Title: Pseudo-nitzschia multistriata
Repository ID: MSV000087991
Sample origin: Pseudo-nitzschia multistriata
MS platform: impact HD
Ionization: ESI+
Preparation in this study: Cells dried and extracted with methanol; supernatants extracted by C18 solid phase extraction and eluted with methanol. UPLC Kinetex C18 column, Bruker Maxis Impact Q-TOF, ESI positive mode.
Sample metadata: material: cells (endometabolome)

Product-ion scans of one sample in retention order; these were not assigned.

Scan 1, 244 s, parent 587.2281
(157.0730, 10)|(440.1987, 10)|(454.2111, 15)|(455.2189, 93)|(456.2234, 43)|(457.2318, 19)|(481.1964, 30)|(482.2053, 66)|(483.2144, 127)|(484.2201, 107)|(485.2184, 25)|(496.1876, 36)|(499.2167, 22)|(500.2148, 45)|(501.2100, 19)|(511.2089, 175)|(512.2126, 74)|(513.2244, 16)|(514.2325, 12)|(515.2356, 12)|(527.2028, 129)|(528.2054, 43)|(529.2234, 12)|(543.2344, 149)|(544.2389, 81)|(545.2389, 13)|(585.2697, 25)|(587.2281, 1000).

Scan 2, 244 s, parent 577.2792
(105.0357, 73)|(121.0682, 56)|(131.0556, 48)|(142.0493, 56)|(151.0476, 48)|(153.0627, 44)|(157.0744, 111)|(159.0878, 50)|(165.0667, 46)|(171.0919, 70)|(175.0837, 44)|(183.0916, 68)|(193.0816, 50)|(194.0855, 45)|(195.0979, 46)|(197.1116, 60)|(207.1084, 44)|(221.1141, 54)|(237.0843, 59)|(261.1491, 46)|(298.1597, 46)|(351.1640, 45)|(351.2366, 99)|(489.3367, 62)|(575.4189, 64)|(577.2791, 1000).

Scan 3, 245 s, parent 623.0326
(125.9610, 42)|(274.9236, 46)|(289.9274, 67)|(291.9293, 40)|(311.9348, 37)|(331.9423, 51)|(351.9473, 112)|(371.9540, 36)|(393.9623, 158)|(411.9691, 39)|(413.9712, 142)|(415.9638, 114)|(416.9480, 39)|(455.9803, 176)|(475.9925, 239)|(477.9845, 315)|(478.9851, 47)|(494.0017, 36)|(540.0032, 703)|(541.0096, 113)|(545.2527, 51)|(558.0114, 264)|(559.0192, 49)|(561.2440, 36)|(562.2862, 44)|(605.2755, 55)|(621.3000, 96)|(623.0312, 1000).

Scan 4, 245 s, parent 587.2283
(203.1216, 24)|(455.2153, 89)|(456.2235, 30)|(457.2329, 19)|(481.1992, 72)|(482.2049, 80)|(483.2127, 217)|(484.2191, 141)|(485.2286, 20)|(487.2267, 18)|(496.1855, 38)|(499.2093, 35)|(500.2173, 40)|(501.2207, 32)|(502.2167, 22)|(511.2097, 188)|(512.2141, 88)|(513.1868, 21)|(514.2333, 25)|(515.2449, 22)|(527.2036, 155)|(528.2097, 91)|(529.2130, 17)|(543.2404, 152)|(544.2422, 70)|(545.2393, 26)|(559.2283, 31)|(587.2285, 1000).

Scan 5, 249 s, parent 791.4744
(119.0544, 26)|(177.0883, 44)|(184.0492, 285)|(194.9809, 97)|(243.0643, 22)|(269.0824, 20)|(305.1986, 29)|(311.2438, 27)|(431.2155, 22)|(479.2132, 25)|(489.2440, 133)|(490.2425, 50)|(521.4617, 24)|(543.2891, 71)|(544.2977, 26)|(617.4443, 34)|(788.5040, 20)|(789.4756, 35)|(791.4730, 1000).

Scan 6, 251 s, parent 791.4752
(131.0590, 12)|(133.0702, 9)|(184.0499, 77)|(194.9801, 8)|(243.0623, 10)|(305.1999, 27)|(307.1995, 9)|(359.2514, 12)|(467.2585, 17)|(489.2435, 300)|(490.2468, 75)|(491.2399, 12)|(521.3078, 10)|(543.2935, 99)|(544.2970, 24)|(613.4238, 13)|(791.4761, 1000).

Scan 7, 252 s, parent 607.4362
(447.2124, 42)|(459.2130, 41)|(460.2196, 105)|(461.2279, 104)|(462.2336, 43)|(473.2301, 26)|(487.2465, 23)|(492.2477, 22)|(505.2199, 57)|(519.2363, 38)|(520.2437, 24)|(547.2687, 1000)|(548.2727, 403)|(549.2757, 79)|(575.2649, 63)|(578.2515, 35)|(579.2919, 49).

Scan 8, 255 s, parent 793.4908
(146.9565, 25)|(184.0501, 144)|(194.9799, 90)|(287.1295, 26)|(311.2440, 29)|(437.2110, 46)|(613.4210, 47)|(791.4883, 58)|(791.5585, 34)|(791.6063, 24)|(793.4905, 1000).

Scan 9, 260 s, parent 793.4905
(67.0120, 9)|(81.0316, 7)|(84.9910, 10)|(91.0033, 12)|(93.0317, 7)|(99.0081, 7)|(100.9868, 7)|(109.0689, 8)|(123.0480, 6)|(133.0712, 8)|(135.0882, 9)|(145.0257, 7)|(145.0721, 10)|(184.0487, 30)|(194.9820, 11)|(203.0328, 13)|(243.0660, 7)|(307.2129, 31)|(308.2146, 9)|(377.2216, 7)|(469.2741, 12)|(491.2573, 262)|(492.2598, 81)|(493.2660, 26)|(543.2874, 104)|(544.2906, 34)|(598.4964, 7)|(793.4891, 1000).

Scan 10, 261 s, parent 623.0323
(121.0682, 34)|(125.9598, 57)|(247.9117, 39)|(269.9197, 65)|(292.9034, 34)|(309.9349, 39)|(321.2249, 50)|(329.9448, 40)|(331.9413, 101)|(351.9475, 66)|(373.9546, 57)|(393.9601, 181)|(411.9773, 34)|(413.9723, 125)|(414.9648, 70)|(415.9634, 85)|(455.9797, 189)|(457.9761, 42)|(475.9847, 173)|(477.9860, 273)|(478.9784, 45)|(493.9969, 39)|(540.0032, 829)|(541.0081, 69)|(558.0155, 159)|(561.2884, 69)|(621.3069, 168)|(623.0345, 1000).

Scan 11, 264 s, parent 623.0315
(248.9612, 43)|(269.9179, 75)|(290.9132, 56)|(291.9231, 52)|(292.9079, 51)|(311.9380, 46)|(331.9378, 82)|(351.9510, 91)|(371.9624, 48)|(373.9570, 56)|(391.9665, 44)|(393.9618, 184)|(395.9600, 50)|(413.9673, 154)|(415.9684, 76)|(416.9638, 56)|(455.9830, 143)|(475.9885, 222)|(476.9940, 53)|(477.9813, 364)|(540.0020, 1000)|(541.0059, 138)|(558.0150, 246)|(559.0192, 79)|(561.2746, 43)|(620.4464, 42)|(621.3102, 56)|(623.0332, 905).

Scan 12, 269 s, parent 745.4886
(71.0331, 16)|(184.0500, 168)|(185.0513, 16)|(194.9798, 83)|(195.9814, 17)|(265.0933, 16)|(367.1579, 15)|(367.1999, 18)|(385.1808, 16)|(421.2456, 16)|(431.1781, 18)|(743.4830, 37)|(745.4881, 1000).

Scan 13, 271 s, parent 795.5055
(123.0128, 83)|(136.0337, 49)|(146.9531, 119)|(169.0638, 54)|(184.0500, 167)|(194.9794, 117)|(205.0630, 45)|(209.0642, 45)|(297.1097, 50)|(309.2311, 104)|(311.1383, 63)|(409.2120, 49)|(491.2572, 94)|(493.2656, 96)|(493.3248, 53)|(494.2751, 58)|(500.2558, 47)|(615.4366, 380)|(709.1565, 46)|(739.4364, 133)|(740.4305, 113)|(793.5198, 69)|(795.5074, 1000).

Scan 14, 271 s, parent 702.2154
(73.0080, 55)|(167.0294, 98)|(184.0500, 214)|(223.0432, 291)|(224.0425, 74)|(225.0230, 205)|(281.0342, 46)|(284.9950, 312)|(285.9938, 115)|(286.9955, 55)|(297.0687, 74)|(299.0485, 480)|(300.0519, 88)|(301.0449, 97)|(303.0056, 93)|(341.0111, 72)|(355.0599, 1000)|(356.0582, 240)|(357.0562, 198)|(359.0194, 507)|(360.0186, 167)|(361.0126, 92)|(371.0935, 219)|(372.0954, 76)|(373.0862, 80)|(429.0812, 200)|(430.0826, 63)|(431.0824, 48).

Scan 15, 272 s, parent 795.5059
(84.9945, 15)|(97.0255, 21)|(119.0567, 15)|(123.0083, 17)|(145.0201, 18)|(146.9530, 29)|(181.0591, 24)|(184.0471, 40)|(194.9824, 36)|(225.0904, 18)|(309.2327, 23)|(401.2167, 15)|(434.2452, 17)|(493.2719, 214)|(494.2770, 117)|(495.2822, 20)|(543.2911, 119)|(544.2939, 46)|(615.4438, 30)|(739.4457, 17)|(792.5035, 17)|(793.4304, 24)|(793.5764, 17)|(795.5045, 1000).

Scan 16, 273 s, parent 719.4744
(83.0492, 77)|(123.0105, 77)|(149.1062, 52)|(163.1249, 57)|(184.0502, 537)|(185.0585, 52)|(194.9793, 323)|(195.0780, 58)|(237.0919, 59)|(237.1974, 77)|(291.1468, 60)|(311.2401, 99)|(439.1965, 72)|(469.2780, 93)|(491.2575, 223)|(492.2632, 92)|(495.2550, 159)|(521.4650, 59)|(522.4556, 59)|(547.4716, 350)|(548.4784, 82)|(549.4783, 77)|(551.3215, 257)|(607.3965, 239)|(608.4000, 124)|(663.4490, 69)|(717.5350, 75)|(719.4716, 1000).

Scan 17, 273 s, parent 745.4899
(95.0508, 15)|(99.0467, 11)|(135.0870, 17)|(146.9572, 10)|(181.1007, 10)|(184.0497, 141)|(185.0539, 14)|(194.9813, 39)|(197.0598, 9)|(219.0739, 9)|(307.2162, 16)|(311.2430, 19)|(473.3062, 11)|(491.2598, 144)|(492.2613, 41)|(493.2625, 12)|(495.2894, 70)|(496.2906, 38)|(543.4688, 10)|(547.4813, 9)|(565.4194, 16)|(689.4216, 16)|(743.4871, 10)|(745.4894, 1000).

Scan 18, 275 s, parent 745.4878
(70.9734, 36)|(123.0138, 61)|(146.9554, 155)|(176.9682, 37)|(184.0504, 429)|(185.0545, 40)|(194.9820, 351)|(219.1863, 37)|(285.1182, 43)|(307.2133, 39)|(311.2423, 52)|(491.2576, 191)|(492.2636, 77)|(495.2894, 152)|(496.2644, 40)|(544.4537, 37)|(549.4875, 36)|(572.4774, 52)|(588.4613, 36)|(745.4881, 1000).

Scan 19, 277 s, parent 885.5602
(285.2269, 34)|(286.2333, 18)|(311.2374, 11)|(441.1978, 11)|(469.2743, 13)|(507.3297, 13)|(523.4603, 14)|(631.3342, 37)|(632.3303, 16)|(657.3475, 81)|(658.3557, 26)|(723.5024, 32)|(798.5236, 11)|(885.5613, 1000).

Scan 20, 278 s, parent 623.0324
(204.9524, 38)|(225.9755, 37)|(247.9176, 56)|(289.9297, 62)|(311.1313, 37)|(329.9436, 38)|(331.9399, 68)|(333.9339, 49)|(349.9734, 38)|(351.9518, 93)|(353.9394, 57)|(393.9628, 148)|(413.9670, 70)|(415.9672, 151)|(416.9696, 37)|(455.9861, 168)|(475.9893, 185)|(476.9971, 52)|(477.9840, 283)|(493.9996, 40)|(540.0032, 968)|(541.0104, 73)|(551.2695, 75)|(552.2632, 43)|(558.0125, 237)|(578.2568, 45)|(579.2575, 38)|(623.0319, 1000).

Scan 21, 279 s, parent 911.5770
(195.0778, 16)|(311.2440, 16)|(312.2517, 18)|(495.2934, 40)|(657.3495, 158)|(658.3517, 44)|(659.3447, 20)|(660.3399, 14)|(749.5336, 26)|(909.6603, 16)|(911.5770, 1000).

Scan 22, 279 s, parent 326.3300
(74.0220, 59)|(98.9506, 120)|(137.0345, 50)|(284.3194, 73)|(326.3305, 1000).

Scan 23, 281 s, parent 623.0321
(247.9108, 53)|(248.8992, 47)|(267.9249, 50)|(269.9195, 44)|(287.9355, 39)|(289.9311, 43)|(291.9219, 42)|(311.9289, 64)|(331.9423, 104)|(333.9369, 40)|(336.3141, 52)|(351.9490, 44)|(353.9460, 45)|(373.9578, 48)|(393.9630, 136)|(411.9757, 64)|(413.9709, 148)|(415.9627, 112)|(455.9830, 173)|(456.9860, 50)|(457.9792, 57)|(475.9872, 165)|(477.9857, 319)|(540.0038, 781)|(541.0026, 91)|(558.0112, 228)|(559.0245, 47)|(623.0344, 1000).

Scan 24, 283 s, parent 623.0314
(125.9591, 46)|(181.0594, 33)|(274.9145, 45)|(287.9346, 58)|(289.9314, 47)|(292.9162, 38)|(309.9346, 39)|(331.9424, 95)|(333.9370, 33)|(351.9468, 80)|(352.9326, 54)|(353.9428, 60)|(393.9634, 225)|(413.9729, 134)|(415.9646, 146)|(416.9579, 48)|(455.9779, 152)|(456.9963, 43)|(457.9753, 81)|(475.9894, 132)|(477.9809, 268)|(478.9897, 63)|(493.9991, 44)|(540.0045, 1000)|(541.0051, 132)|(542.0034, 44)|(558.0146, 384)|(623.0333, 780).

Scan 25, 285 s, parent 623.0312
(204.9526, 44)|(269.9207, 82)|(287.9330, 49)|(290.9142, 67)|(309.9399, 46)|(331.9409, 216)|(333.9400, 45)|(336.3123, 45)|(351.9481, 83)|(373.9565, 61)|(391.9760, 48)|(393.9607, 225)|(395.9597, 41)|(413.9678, 124)|(414.9683, 38)|(415.9646, 155)|(455.9819, 236)|(457.9750, 51)|(475.9890, 171)|(477.0013, 53)|(477.9849, 507)|(493.9979, 44)|(519.9917, 40)|(540.0024, 912)|(541.0073, 120)|(558.0103, 250)|(559.0176, 55)|(623.0313, 1000).

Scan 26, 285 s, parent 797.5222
(84.9896, 38)|(127.0107, 21)|(146.9514, 16)|(167.0804, 15)|(184.0493, 131)|(194.9782, 15)|(237.0882, 15)|(311.2469, 29)|(312.2440, 14)|(473.3033, 21)|(495.2873, 240)|(496.2987, 61)|(497.2905, 18)|(543.2916, 95)|(544.2966, 34)|(547.4692, 14)|(635.4667, 17)|(795.5275, 19)|(797.5220, 1000).

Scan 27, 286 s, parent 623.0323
(245.9168, 41)|(247.9221, 43)|(289.9259, 82)|(290.9094, 39)|(329.9455, 54)|(331.9413, 74)|(336.3089, 37)|(351.9500, 155)|(353.9457, 47)|(357.9444, 36)|(371.9578, 61)|(393.9635, 179)|(411.9724, 56)|(413.9683, 168)|(414.9713, 44)|(415.9655, 92)|(455.9821, 102)|(457.9723, 48)|(475.9927, 234)|(477.9860, 265)|(478.9888, 54)|(494.0030, 46)|(540.0044, 1000)|(541.0018, 93)|(558.0173, 328)|(559.0162, 38)|(621.4283, 49)|(623.0317, 886).

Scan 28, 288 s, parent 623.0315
(123.0091, 37)|(125.9593, 38)|(245.9186, 51)|(289.9292, 40)|(290.9162, 54)|(291.9252, 60)|(311.9346, 52)|(329.9425, 42)|(331.9441, 45)|(351.9515, 93)|(353.9443, 68)|(354.9416, 40)|(371.9577, 45)|(393.9621, 222)|(395.9576, 62)|(413.9659, 141)|(415.9592, 130)|(455.9823, 235)|(457.9753, 44)|(475.9893, 257)|(476.9963, 46)|(477.9851, 391)|(495.9981, 39)|(540.0039, 1000)|(541.0042, 130)|(558.0137, 358)|(623.0332, 915).

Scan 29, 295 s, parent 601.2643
(124.0566, 32)|(173.0509, 22)|(270.9628, 49)|(311.1331, 22)|(329.1463, 47)|(345.0147, 38)|(579.9243, 28)|(599.2551, 53)|(599.4277, 22)|(601.2623, 1000).

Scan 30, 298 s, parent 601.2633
(124.0548, 102)|(139.0509, 60)|(181.0614, 61)|(237.0877, 41)|(250.1219, 36)|(270.9700, 99)|(293.1593, 38)|(323.1352, 70)|(329.1476, 47)|(601.2651, 1000).

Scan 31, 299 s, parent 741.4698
(97.0652, 33)|(153.0256, 37)|(176.9656, 33)|(181.0621, 40)|(184.0485, 159)|(194.9810, 1000)|(195.0753, 45)|(225.0221, 29)|(235.1086, 34)|(237.2008, 51)|(255.2147, 33)|(267.1007, 35)|(272.1020, 37)|(405.1763, 33)|(427.2242, 41)|(487.2474, 45)|(547.4766, 40)|(548.4835, 40)|(549.4863, 77)|(551.3268, 47)|(569.4577, 46)|(570.4467, 30)|(613.2676, 30)|(739.4301, 42)|(741.4641, 105).

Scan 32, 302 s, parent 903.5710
(311.2432, 50)|(313.2628, 57)|(503.2434, 61)|(521.2582, 162)|(537.2442, 138)|(538.2555, 235)|(539.2573, 122)|(540.2605, 56)|(549.4756, 36)|(565.2446, 450)|(566.2502, 100)|(567.2164, 37)|(581.2775, 83)|(606.2453, 39)|(607.2546, 180)|(608.2578, 75)|(624.2623, 85)|(625.2634, 1000)|(626.2669, 458)|(627.2731, 130)|(629.2453, 35)|(799.5521, 46)|(885.5553, 163)|(886.5690, 148)|(887.5687, 51)|(900.5038, 43)|(901.5108, 47)|(903.5709, 481).

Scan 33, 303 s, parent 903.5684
(503.2346, 182)|(504.2470, 61)|(507.2299, 23)|(521.2531, 107)|(522.2628, 26)|(537.2466, 207)|(538.2547, 448)|(539.2573, 152)|(565.2430, 416)|(566.2488, 286)|(567.2239, 41)|(567.2612, 60)|(579.2568, 26)|(581.2733, 161)|(582.2693, 27)|(606.2601, 52)|(607.2571, 182)|(608.2521, 78)|(624.2563, 146)|(625.2661, 1000)|(626.2706, 488)|(627.2621, 51)|(628.2463, 39)|(801.5571, 29)|(885.5594, 194)|(886.5624, 114)|(887.5663, 74)|(903.5688, 681).

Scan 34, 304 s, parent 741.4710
(80.0095, 49)|(93.0382, 46)|(123.0096, 73)|(176.9648, 50)|(181.0632, 73)|(184.0491, 116)|(194.9813, 1000)|(195.9817, 114)|(431.2114, 60)|(495.2513, 51)|(547.4700, 234)|(548.4695, 112)|(549.4888, 60)|(569.4578, 69)|(593.2708, 44)|(739.4498, 46)|(741.4700, 124).

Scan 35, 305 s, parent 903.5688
(466.2277, 24)|(503.2414, 195)|(504.2412, 71)|(520.2356, 23)|(521.2493, 148)|(522.2541, 22)|(537.2469, 227)|(538.2529, 517)|(539.2566, 152)|(540.2623, 39)|(565.2430, 433)|(566.2438, 228)|(567.2473, 71)|(581.2750, 148)|(582.2808, 56)|(606.2455, 86)|(607.2548, 197)|(608.2563, 71)|(624.2587, 85)|(625.2653, 1000)|(626.2650, 355)|(627.2728, 88)|(799.5518, 58)|(800.5702, 34)|(885.5565, 184)|(886.5582, 150)|(887.5655, 58)|(903.5689, 665).

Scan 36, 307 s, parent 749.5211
(88.0754, 27)|(109.0687, 23)|(124.9684, 31)|(139.0453, 23)|(145.0234, 33)|(181.0587, 22)|(184.0489, 189)|(237.2012, 27)|(250.1169, 19)|(311.2471, 30)|(312.2490, 20)|(421.2224, 21)|(495.2880, 333)|(496.2895, 89)|(497.2957, 26)|(746.3682, 20)|(749.5192, 1000).

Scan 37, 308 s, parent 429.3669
(109.0667, 39)|(119.0532, 28)|(122.0388, 28)|(131.0538, 28)|(135.0498, 71)|(137.0703, 74)|(139.0468, 28)|(149.0677, 127)|(159.0896, 59)|(163.0880, 156)|(165.0651, 1000)|(166.0689, 134)|(175.0911, 71)|(176.0594, 39)|(177.0683, 173)|(178.0717, 45)|(181.0602, 47)|(187.0888, 69)|(191.0838, 152)|(192.0862, 52)|(201.1085, 53)|(203.0843, 38)|(204.0888, 46)|(205.1017, 155)|(219.1227, 41)|(317.2404, 39)|(411.3601, 32)|(429.3703, 42).

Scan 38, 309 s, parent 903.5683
(503.2422, 183)|(504.2509, 39)|(520.2443, 20)|(521.2533, 68)|(522.2615, 28)|(537.2460, 193)|(538.2544, 441)|(539.2593, 175)|(540.2621, 27)|(565.2450, 305)|(566.2493, 156)|(567.2523, 49)|(581.2779, 140)|(582.2774, 26)|(606.2469, 40)|(607.2535, 218)|(608.2554, 42)|(624.2578, 67)|(625.2679, 1000)|(626.2700, 358)|(627.2679, 83)|(628.2730, 22)|(799.5516, 37)|(817.5588, 22)|(885.5606, 180)|(886.5612, 122)|(887.5596, 25)|(903.5702, 666).

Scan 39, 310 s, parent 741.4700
(80.0131, 43)|(177.0846, 57)|(184.0511, 226)|(192.9699, 44)|(194.9807, 1000)|(195.9821, 57)|(199.1234, 44)|(209.0550, 48)|(237.2017, 67)|(238.0928, 43)|(309.2256, 43)|(311.2430, 76)|(313.2593, 45)|(314.2588, 44)|(351.1638, 45)|(353.1390, 53)|(367.1669, 45)|(431.2087, 104)|(439.1949, 48)|(495.2589, 61)|(547.4690, 274)|(549.4810, 58)|(551.3246, 49)|(569.4515, 106)|(570.4583, 50)|(571.4654, 70)|(738.4479, 54)|(741.4645, 201).

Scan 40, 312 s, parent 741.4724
(95.0496, 42)|(153.0970, 44)|(176.9645, 51)|(181.0560, 41)|(184.0508, 113)|(193.0629, 56)|(194.9799, 1000)|(197.0557, 40)|(198.9524, 66)|(219.1882, 44)|(251.1029, 46)|(267.0970, 42)|(307.1392, 41)|(333.1516, 55)|(335.1689, 52)|(387.1901, 45)|(413.1928, 41)|(427.1812, 47)|(431.2054, 145)|(441.1982, 61)|(547.4764, 78)|(548.4752, 99)|(549.4868, 159)|(550.4995, 63)|(569.4536, 113)|(738.3999, 44)|(738.4371, 41)|(739.4266, 48).

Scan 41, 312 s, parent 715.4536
(121.0704, 74)|(123.0094, 97)|(137.0265, 63)|(184.0498, 67)|(194.9796, 1000)|(211.0742, 53)|(211.1906, 55)|(219.1900, 90)|(237.2058, 122)|(238.2065, 60)|(311.2473, 104)|(385.1807, 59)|(405.1932, 177)|(406.1956, 57)|(521.4538, 165)|(522.4541, 108)|(543.4420, 109)|(544.4536, 61)|(547.4709, 260)|(669.4224, 54)|(713.3627, 61)|(715.4537, 121).

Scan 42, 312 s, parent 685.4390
(165.0278, 57)|(195.0769, 112)|(207.1137, 58)|(237.0945, 59)|(293.1203, 53)|(299.0441, 54)|(359.2474, 58)|(367.1656, 102)|(381.1756, 69)|(409.2115, 67)|(415.1921, 53)|(547.4752, 169)|(602.2658, 53)|(685.4348, 1000).

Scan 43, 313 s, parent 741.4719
(86.0594, 44)|(95.0465, 52)|(109.0668, 56)|(137.1039, 48)|(176.9677, 63)|(184.0488, 37)|(192.9647, 39)|(194.9810, 1000)|(255.1009, 84)|(277.1232, 39)|(311.2471, 103)|(323.1334, 35)|(329.1548, 41)|(381.1735, 67)|(393.2033, 38)|(413.1941, 66)|(431.2079, 112)|(439.2183, 41)|(487.2416, 48)|(547.4736, 161)|(548.4774, 56)|(549.4805, 71)|(551.3287, 88)|(569.4509, 117)|(570.4536, 71)|(571.4777, 38)|(739.4623, 45)|(741.4689, 105).

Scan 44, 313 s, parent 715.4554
(123.0464, 43)|(123.0842, 53)|(135.0875, 45)|(149.1053, 90)|(181.0587, 43)|(184.0496, 104)|(194.9804, 1000)|(197.0570, 56)|(237.2011, 60)|(309.1471, 42)|(311.2508, 67)|(312.2436, 43)|(325.1151, 58)|(385.1740, 55)|(405.1933, 171)|(431.2085, 77)|(521.4488, 170)|(522.4564, 127)|(544.4370, 82)|(547.4726, 213)|(715.4556, 175).

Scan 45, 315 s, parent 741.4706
(97.0671, 36)|(121.0703, 27)|(123.0098, 24)|(135.0872, 33)|(184.0488, 48)|(194.9803, 1000)|(197.0540, 24)|(211.0733, 30)|(237.2014, 42)|(251.1117, 45)|(311.2480, 57)|(379.1963, 27)|(427.1832, 30)|(431.2116, 90)|(432.2105, 40)|(495.2698, 33)|(547.4638, 110)|(548.4677, 50)|(549.4901, 54)|(569.4527, 44)|(587.4787, 28)|(738.4533, 55)|(739.4370, 31)|(741.4721, 120).

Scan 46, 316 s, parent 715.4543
(69.0296, 54)|(135.0869, 50)|(176.9675, 78)|(184.0476, 65)|(194.9804, 1000)|(197.0519, 46)|(237.2034, 50)|(311.2439, 170)|(355.1537, 60)|(369.1800, 63)|(405.1963, 95)|(521.4578, 198)|(543.4310, 77)|(544.4500, 50)|(547.4692, 210)|(715.4536, 180).

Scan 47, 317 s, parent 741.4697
(95.0508, 40)|(123.0140, 49)|(176.9700, 71)|(184.0490, 70)|(192.9658, 28)|(193.0581, 27)|(194.9816, 1000)|(195.9824, 36)|(209.0581, 42)|(237.0949, 41)|(311.2439, 43)|(398.1783, 31)|(431.2112, 175)|(432.2210, 91)|(547.4703, 118)|(548.4734, 51)|(549.4778, 52)|(569.4541, 87)|(587.4604, 35)|(738.4366, 31)|(741.4717, 135).

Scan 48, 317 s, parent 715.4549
(81.0323, 54)|(107.0535, 58)|(123.0153, 46)|(135.0879, 99)|(184.0461, 48)|(192.9638, 40)|(194.9808, 1000)|(195.9835, 90)|(239.2122, 42)|(311.2416, 129)|(329.1437, 81)|(331.1736, 53)|(405.1942, 167)|(413.2011, 56)|(421.2169, 54)|(431.1942, 73)|(521.4569, 234)|(522.4617, 127)|(543.4376, 59)|(547.4713, 203)|(713.4362, 43)|(713.6465, 44)|(715.4576, 167).

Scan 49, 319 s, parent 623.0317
(245.9202, 41)|(248.9631, 53)|(287.9321, 80)|(289.9336, 67)|(290.9125, 73)|(309.9423, 43)|(325.1482, 40)|(331.9435, 119)|(333.9350, 53)|(337.1132, 45)|(351.9432, 61)|(352.9363, 80)|(373.9534, 48)|(393.9604, 246)|(395.9603, 61)|(411.9737, 58)|(413.9662, 128)|(415.9622, 100)|(455.9812, 178)|(457.9765, 93)|(475.9874, 210)|(477.9817, 319)|(478.9878, 70)|(540.0022, 1000)|(541.0093, 142)|(558.0120, 315)|(621.4251, 65)|(623.0314, 925).

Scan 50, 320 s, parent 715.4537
(83.0495, 54)|(123.0095, 50)|(179.0725, 48)|(180.0891, 45)|(183.0367, 43)|(184.0524, 69)|(194.9800, 1000)|(219.1921, 55)|(237.2036, 50)|(285.2329, 80)|(295.1372, 41)|(299.2517, 54)|(311.2434, 160)|(393.1715, 42)|(405.1937, 134)|(463.3055, 41)|(521.4514, 175)|(522.4473, 53)|(543.4391, 128)|(544.4395, 86)|(547.4671, 225)|(713.4081, 44)|(713.5871, 47)|(715.4576, 167).

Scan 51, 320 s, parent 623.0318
(274.9137, 65)|(285.9384, 43)|(289.9292, 73)|(309.9425, 56)|(329.9434, 97)|(331.9437, 127)|(351.9517, 98)|(353.9446, 62)|(393.9606, 106)|(394.9646, 51)|(395.9644, 53)|(413.9666, 180)|(414.9678, 51)|(415.9651, 106)|(416.9539, 54)|(455.9839, 140)|(457.9810, 102)|(475.9869, 256)|(477.9868, 321)|(478.9795, 103)|(519.9957, 54)|(540.0028, 1000)|(541.0037, 109)|(542.0167, 47)|(558.0167, 343)|(559.0151, 103)|(621.4102, 43)|(623.0292, 944).
